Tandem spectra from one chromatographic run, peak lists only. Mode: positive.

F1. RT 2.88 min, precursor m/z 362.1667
97.031 6
97.063 4
105.035 4
108.025 4
109.028 5
123.043 4
125.061 4
131.088 4
137.061 13
139.038 4
140.047 13
141.052 4
142.024 4
167.071 4
181.050 100
182.053 14
199.059 5
232.075 6

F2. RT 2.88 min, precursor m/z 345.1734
85.030 7
91.057 8
97.028 8
109.065 6
111.043 8
123.006 9
123.084 9
125.026 6
137.059 28
138.027 6
140.048 15
161.097 6
171.064 9
171.114 9
177.090 8
181.049 100
182.055 11
237.091 10

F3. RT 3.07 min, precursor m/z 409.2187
109.062 12
123.081 10
159.128 9
167.070 9
173.131 11
177.059 10
203.043 9
205.063 10
207.101 13
235.121 9
237.165 9
259.049 9
349.162 12
364.216 12
391.211 14
392.215 12
407.204 67
409.219 100

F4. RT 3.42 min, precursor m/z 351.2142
81.075 7
109.070 6
139.063 6
145.103 11
146.070 6
147.087 6
175.064 7
177.089 6
222.103 7
230.016 6
235.093 12
251.126 8
286.143 6
293.165 11
333.201 25
334.201 7
349.196 14
351.213 100

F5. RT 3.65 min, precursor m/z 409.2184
105.069 11
107.084 17
123.048 13
145.100 13
149.067 9
152.126 9
161.095 13
222.124 11
233.110 11
249.108 13
251.125 100
267.150 10
293.142 17
294.148 13
389.194 25
391.205 10
407.203 56
407.238 29

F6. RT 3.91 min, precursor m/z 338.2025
97.062 100
109.064 58
113.098 58
123.090 69
139.112 67
149.064 56
170.055 56
175.085 56
177.006 60
187.114 56
191.105 56
216.092 65
219.142 56
265.083 56
291.155 89
296.064 62
319.186 87
338.204 82

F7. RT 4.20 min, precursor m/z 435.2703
113.096 12
123.083 10
149.064 9
167.068 11
168.108 10
173.115 8
193.119 8
213.111 11
217.136 10
246.138 8
293.143 9
347.213 12
395.730 9
417.236 9
417.252 11
419.262 8
433.254 37
435.272 100

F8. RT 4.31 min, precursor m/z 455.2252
119.093 4
125.057 5
135.080 6
143.104 7
147.077 4
156.000 4
171.101 7
181.124 5
211.093 10
245.141 6
259.151 4
267.119 10
292.112 5
321.103 5
403.225 6
452.268 8
453.281 6
455.224 100

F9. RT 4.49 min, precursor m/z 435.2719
161.097 2
167.074 2
183.096 3
211.133 2
213.117 2
215.130 2
217.102 2
227.124 3
231.112 2
255.134 2
309.172 3
333.202 2
415.205 2
417.261 2
419.237 2
433.220 6
433.257 17
435.271 100

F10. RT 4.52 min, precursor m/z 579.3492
159.114 15
173.104 11
179.108 12
193.121 12
199.139 11
265.077 13
335.188 11
363.216 10
387.233 11
435.232 12
437.248 14
461.246 14
463.264 32
477.285 11
521.308 10
522.293 15
577.334 48
579.350 100

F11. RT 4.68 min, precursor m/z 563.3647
99.046 7
125.064 7
125.098 9
145.027 8
149.096 10
159.070 8
213.113 8
227.128 8
231.137 9
251.125 7
355.219 8
375.216 7
447.273 10
449.284 7
489.293 7
561.292 8
561.341 22
563.363 100

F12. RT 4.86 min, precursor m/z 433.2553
107.122 7
110.071 8
111.082 8
121.066 8
133.104 8
137.102 7
146.108 7
151.072 7
167.035 7
221.112 7
234.157 7
249.113 7
291.151 8
310.155 7
333.209 7
417.256 8
431.236 17
433.255 100

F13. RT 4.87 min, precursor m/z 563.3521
123.079 18
199.102 7
213.112 16
227.127 11
249.116 12
267.151 7
293.138 9
377.229 11
379.208 8
385.219 13
449.283 7
505.314 8
506.302 11
529.289 8
547.315 10
561.338 60
561.438 10
563.354 100

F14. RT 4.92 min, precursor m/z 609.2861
121.101 14
125.101 15
140.067 12
189.113 19
191.108 17
209.077 24
227.124 18
249.105 21
267.151 12
283.106 15
421.175 56
421.257 15
423.199 15
435.193 15
437.203 13
537.319 13
607.342 25
609.290 100

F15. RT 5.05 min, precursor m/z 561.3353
107.088 23
119.084 23
141.095 22
153.091 26
157.089 27
189.112 45
191.104 26
217.144 25
227.130 32
245.138 32
309.200 24
363.215 28
371.240 32
373.225 24
387.235 26
545.341 22
559.321 55
561.340 100

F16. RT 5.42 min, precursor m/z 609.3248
125.097 16
133.100 11
149.096 12
171.104 12
189.113 14
209.082 14
209.114 13
213.113 15
227.127 14
265.142 12
319.197 11
421.225 22
422.219 11
423.203 48
435.207 13
606.380 11
607.307 37
609.323 100

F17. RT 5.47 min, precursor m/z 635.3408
97.101 6
171.108 6
189.115 9
227.127 18
235.123 6
249.110 29
250.112 5
397.225 6
409.218 21
410.216 6
411.231 5
416.240 7
425.247 6
447.236 21
448.238 6
475.230 13
633.355 17
635.338 100

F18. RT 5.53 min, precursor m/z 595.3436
107.086 11
165.133 11
203.066 10
209.114 10
231.123 11
261.188 10
283.122 10
351.210 10
385.258 13
393.228 10
407.239 33
408.249 16
409.219 43
435.226 10
456.231 11
592.320 11
593.326 18
595.346 100

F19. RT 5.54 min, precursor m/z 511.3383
97.103 9
125.098 17
139.077 6
149.098 13
150.068 8
153.096 8
189.111 7
223.134 6
227.126 10
251.151 7
267.119 10
399.235 19
400.238 19
467.191 9
467.260 100
468.260 28
469.274 7
511.337 6

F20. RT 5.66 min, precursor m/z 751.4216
131.085 14
176.094 11
183.101 11
184.070 16
207.105 17
227.129 14
247.125 15
401.212 13
401.261 11
423.192 18
439.186 13
563.319 12
567.349 12
577.328 18
593.243 12
748.468 13
749.425 32
751.425 100

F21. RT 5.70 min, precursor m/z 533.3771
108.095 11
123.081 12
135.076 10
135.116 10
203.986 11
207.133 13
227.126 11
245.137 17
247.096 12
281.214 20
295.153 10
321.196 13
347.177 12
356.184 10
381.278 11
417.255 11
531.369 25
533.377 100

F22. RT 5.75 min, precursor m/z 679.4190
149.132 7
163.111 10
165.090 8
167.107 7
177.128 7
184.074 22
227.129 13
294.208 7
312.205 7
333.207 7
333.238 7
397.224 7
435.237 8
493.227 7
515.321 12
567.288 7
677.371 100
679.409 35

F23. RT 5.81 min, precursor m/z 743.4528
97.100 12
125.095 12
155.109 14
171.102 12
189.112 43
203.106 14
205.113 12
227.128 100
228.130 15
293.209 43
355.201 12
367.245 15
397.223 34
399.235 17
415.231 46
483.360 13
569.327 15
741.453 16

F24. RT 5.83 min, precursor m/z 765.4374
139.075 7
189.094 8
227.123 15
229.141 7
273.152 8
293.210 10
333.201 8
351.213 15
379.212 7
401.268 8
431.252 7
437.209 11
438.225 8
565.345 8
577.340 16
747.401 7
763.433 17
765.437 100

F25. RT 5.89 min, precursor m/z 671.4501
109.103 13
137.131 15
151.008 10
153.094 10
164.115 18
167.069 16
175.112 10
189.117 12
227.123 19
233.119 17
267.154 10
293.223 13
309.163 13
405.267 10
668.381 13
669.383 28
669.425 26
671.447 100

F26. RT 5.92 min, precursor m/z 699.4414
125.095 5
135.078 3
163.114 3
164.122 2
184.075 3
189.110 3
217.149 4
227.127 3
275.200 2
277.176 3
293.213 3
403.297 3
493.329 3
511.337 5
605.423 4
696.410 3
697.416 8
699.442 100

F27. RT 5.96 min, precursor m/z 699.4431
107.085 6
135.080 5
137.094 6
149.093 3
151.114 4
227.128 6
234.160 3
259.152 4
326.211 4
393.263 7
510.334 3
511.344 4
606.438 4
650.406 4
681.423 6
696.432 5
697.422 12
699.443 100

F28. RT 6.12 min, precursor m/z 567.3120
109.102 20
127.110 13
145.103 11
175.094 11
193.121 21
197.076 12
198.089 12
211.093 20
213.149 12
227.127 16
293.209 12
379.209 12
393.229 23
402.211 13
487.361 13
565.333 22
565.366 22
567.312 100

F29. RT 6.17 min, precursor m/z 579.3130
97.100 13
133.100 11
149.051 9
195.070 8
209.078 12
211.094 17
227.127 13
249.149 14
251.129 9
277.181 10
302.145 8
319.179 10
391.206 14
393.222 17
435.198 9
505.304 9
577.335 19
579.313 100

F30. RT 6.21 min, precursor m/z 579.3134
131.047 9
151.109 9
193.116 13
209.077 21
217.154 8
227.125 10
290.149 9
309.212 11
335.186 10
391.210 19
393.224 13
435.199 11
436.206 9
461.253 10
576.320 17
577.286 13
577.330 35
579.314 100

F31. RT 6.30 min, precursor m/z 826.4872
109.101 7
125.095 8
143.108 5
163.060 4
171.104 8
189.111 20
227.128 80
228.131 14
239.236 6
245.138 100
246.139 10
247.148 5
257.247 4
313.274 73
314.276 27
315.276 4
483.367 41
484.367 15

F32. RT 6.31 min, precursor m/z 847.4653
97.029 4
227.131 4
245.142 9
314.274 4
315.279 3
319.179 4
333.188 3
347.092 4
368.218 3
394.237 3
445.265 3
591.226 11
592.231 4
659.360 3
844.522 3
845.456 6
845.504 7
847.466 100

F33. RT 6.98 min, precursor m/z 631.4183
94.070 25
95.089 45
117.093 27
121.100 25
133.088 34
135.113 25
161.128 26
167.105 48
183.101 29
227.127 40
253.191 26
270.313 34
317.178 54
333.169 71
443.351 41
453.301 29
629.401 38
631.416 100

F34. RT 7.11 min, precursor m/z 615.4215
95.064 6
109.081 5
113.060 5
136.127 5
143.102 5
161.137 5
189.102 5
199.134 5
203.185 5
227.128 5
253.156 5
293.206 6
303.194 6
317.178 8
346.216 5
602.016 5
613.404 5
615.421 100

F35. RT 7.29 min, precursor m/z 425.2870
97.063 4
99.078 5
105.075 6
109.031 5
120.081 4
131.083 4
135.119 6
163.156 4
168.038 4
175.109 6
253.124 4
311.273 4
327.083 10
329.200 5
352.309 5
369.124 5
391.329 5
425.286 100

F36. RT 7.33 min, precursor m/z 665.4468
95.085 18
137.099 9
139.067 10
155.074 10
167.105 9
175.173 10
184.072 100
185.075 13
189.112 12
197.076 11
240.106 11
257.175 12
267.197 10
283.268 10
351.215 9
478.331 10
497.358 9
663.435 30

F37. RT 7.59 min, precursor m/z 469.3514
83.087 63
89.082 30
95.086 36
107.086 45
109.064 28
109.111 33
111.079 58
113.134 27
137.099 28
151.114 28
165.158 27
189.168 30
201.095 28
201.132 28
213.115 34
214.112 32
297.192 32
469.347 100

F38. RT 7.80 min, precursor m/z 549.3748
95.087 3
119.084 4
133.096 5
134.066 4
139.004 3
151.111 3
159.087 4
163.080 3
177.136 3
183.118 4
190.117 4
193.090 4
235.093 5
282.275 4
339.291 4
347.240 3
547.358 9
549.376 100

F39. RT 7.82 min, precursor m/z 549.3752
81.073 7
85.030 7
99.962 8
157.123 7
189.168 11
191.104 8
203.138 7
208.137 7
235.099 8
267.114 8
301.288 8
333.202 8
405.215 8
406.230 8
432.341 8
459.346 7
547.367 35
549.374 100

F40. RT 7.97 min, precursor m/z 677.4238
107.085 10
189.113 9
195.066 9
209.081 13
227.127 17
281.246 11
377.225 10
402.222 13
421.180 13
423.198 11
469.345 10
491.332 20
503.337 13
505.344 21
537.394 11
551.320 10
675.463 22
677.426 100

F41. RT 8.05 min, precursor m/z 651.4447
93.069 4
123.118 5
197.078 7
211.094 9
212.099 4
227.128 3
313.278 5
333.218 4
337.160 4
395.204 17
396.207 5
463.340 7
477.353 8
483.360 4
491.332 5
505.348 4
649.438 15
651.444 100

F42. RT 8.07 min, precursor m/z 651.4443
93.068 5
125.099 5
195.105 5
197.078 8
211.095 7
227.126 8
313.277 6
376.232 6
395.202 23
427.367 6
455.375 7
463.342 11
464.343 9
477.355 19
492.340 9
505.354 5
649.434 34
651.445 100

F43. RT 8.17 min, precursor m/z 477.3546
128.086 5
134.105 6
145.101 6
147.116 6
153.091 5
167.051 6
200.032 5
221.105 5
235.121 5
247.165 5
249.151 5
279.079 5
291.259 5
360.278 5
417.290 5
451.192 5
475.336 8
477.352 100

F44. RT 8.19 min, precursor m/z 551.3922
113.055 4
147.116 4
151.109 4
163.077 4
175.080 5
180.061 5
189.113 4
211.094 8
239.132 4
265.106 4
267.122 5
363.304 4
415.303 5
435.306 6
532.373 4
549.318 5
549.372 15
551.390 100

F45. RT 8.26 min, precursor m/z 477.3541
93.071 3
97.066 3
99.076 3
109.062 3
115.042 3
119.083 4
135.087 3
135.115 3
163.151 3
171.140 3
185.052 3
207.072 3
221.015 3
221.115 3
225.045 5
281.042 3
299.022 3
477.353 100

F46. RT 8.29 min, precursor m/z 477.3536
88.105 4
101.062 4
108.074 4
115.078 4
127.076 4
139.076 4
165.098 4
167.108 4
179.068 4
191.110 4
221.080 4
237.230 5
249.069 4
305.131 6
306.134 10
361.203 10
362.194 6
477.353 100

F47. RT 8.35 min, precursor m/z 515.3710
93.071 5
95.048 4
95.088 6
111.080 6
121.101 5
145.100 9
151.074 5
155.108 5
163.111 6
181.118 4
203.141 6
221.138 4
233.114 22
234.118 6
235.130 6
261.146 100
262.149 18
515.369 9

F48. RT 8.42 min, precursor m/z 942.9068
89.060 89
119.053 86
133.085 84
147.047 81
159.102 30
163.078 100
167.056 26
177.111 77
189.092 57
207.105 60
208.105 40
221.137 25
233.120 24
239.093 43
251.132 34
281.055 24
299.060 29
940.700 24

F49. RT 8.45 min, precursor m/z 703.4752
163.116 11
165.167 10
213.115 9
227.129 22
249.109 20
261.143 9
319.184 14
383.206 15
401.217 11
417.224 24
445.255 21
447.231 21
519.374 15
543.372 14
547.388 11
594.739 14
701.496 41
703.473 100

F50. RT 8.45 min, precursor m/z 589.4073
159.084 6
233.116 7
235.130 6
261.149 7
263.164 11
263.284 5
287.165 6
291.123 5
307.185 24
317.168 8
333.166 31
334.179 7
411.369 6
533.381 8
586.044 6
587.422 8
587.549 8
589.405 100

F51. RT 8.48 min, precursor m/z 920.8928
89.061 46
119.051 48
133.087 100
147.047 77
163.077 36
177.111 28
189.096 23
207.105 73
225.041 20
239.092 19
251.130 49
425.260 22
477.358 17
533.378 23
916.846 25
917.349 20
918.606 26
918.661 19

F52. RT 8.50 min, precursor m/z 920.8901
89.060 58
115.075 21
119.053 81
133.086 97
145.068 23
147.048 74
159.103 29
163.078 77
177.112 40
189.093 21
207.105 100
225.046 38
239.095 45
251.130 44
917.360 23
917.586 25
917.628 41
918.634 22

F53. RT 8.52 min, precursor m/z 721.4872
87.048 7
95.089 5
153.091 7
173.128 5
199.101 7
211.096 10
219.209 6
227.128 13
269.139 6
436.235 6
437.214 22
533.380 20
534.363 10
563.426 6
717.486 5
718.494 21
719.502 32
721.486 100

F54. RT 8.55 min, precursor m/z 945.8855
89.061 22
119.052 18
133.086 35
134.090 6
147.047 21
163.077 16
167.055 7
177.112 6
207.105 22
239.095 15
240.100 7
251.128 13
252.132 5
942.672 10
943.643 17
943.724 10
944.385 81
945.884 100

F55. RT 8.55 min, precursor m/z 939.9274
87.046 19
89.061 53
119.053 100
120.054 17
133.086 73
134.088 21
145.069 30
147.048 61
163.079 75
167.056 20
177.112 33
189.095 32
207.104 94
221.135 18
225.041 17
239.095 27
251.130 66
299.060 28

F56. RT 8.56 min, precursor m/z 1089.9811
89.060 46
119.053 68
133.087 100
147.047 41
148.045 20
161.102 21
163.078 37
167.057 28
177.112 25
207.104 66
225.043 21
233.119 45
239.094 41
251.131 48
299.064 21
355.071 34
1087.695 22
1089.975 24

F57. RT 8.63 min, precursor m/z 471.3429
119.085 7
135.092 7
141.101 9
155.202 7
165.036 7
215.103 52
216.106 15
217.109 6
233.111 12
279.149 7
429.133 7
451.356 7
471.340 100

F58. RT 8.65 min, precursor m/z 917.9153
89.061 33
119.053 65
133.086 100
134.089 16
145.068 25
147.047 79
159.100 21
163.078 61
167.056 25
177.112 47
207.105 77
233.117 20
239.098 23
251.130 38
299.061 23
915.663 23
915.854 40
916.353 40

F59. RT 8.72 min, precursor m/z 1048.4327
89.060 18
119.052 29
133.086 55
147.049 24
163.078 24
177.114 16
189.095 20
207.105 34
239.096 19
251.129 23
252.132 9
299.060 9
309.188 8
1045.456 13
1045.698 11
1045.960 9
1046.450 13
1048.432 100

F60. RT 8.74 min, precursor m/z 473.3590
91.055 6
97.065 11
107.088 7
111.083 7
119.088 6
132.001 7
133.099 6
135.090 7
139.114 8
165.121 6
191.102 58
255.121 7
287.155 6
292.307 7
316.279 6
402.262 6
471.328 11
473.358 100

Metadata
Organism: Homo sapiens
Mass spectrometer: maXis
Material: face skin swab
Time: lab visit
Extract: methanol 100%
Treatment: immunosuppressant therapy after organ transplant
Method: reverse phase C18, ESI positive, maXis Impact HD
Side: Right
Clinical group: transplant recipients, chronic illness
Title: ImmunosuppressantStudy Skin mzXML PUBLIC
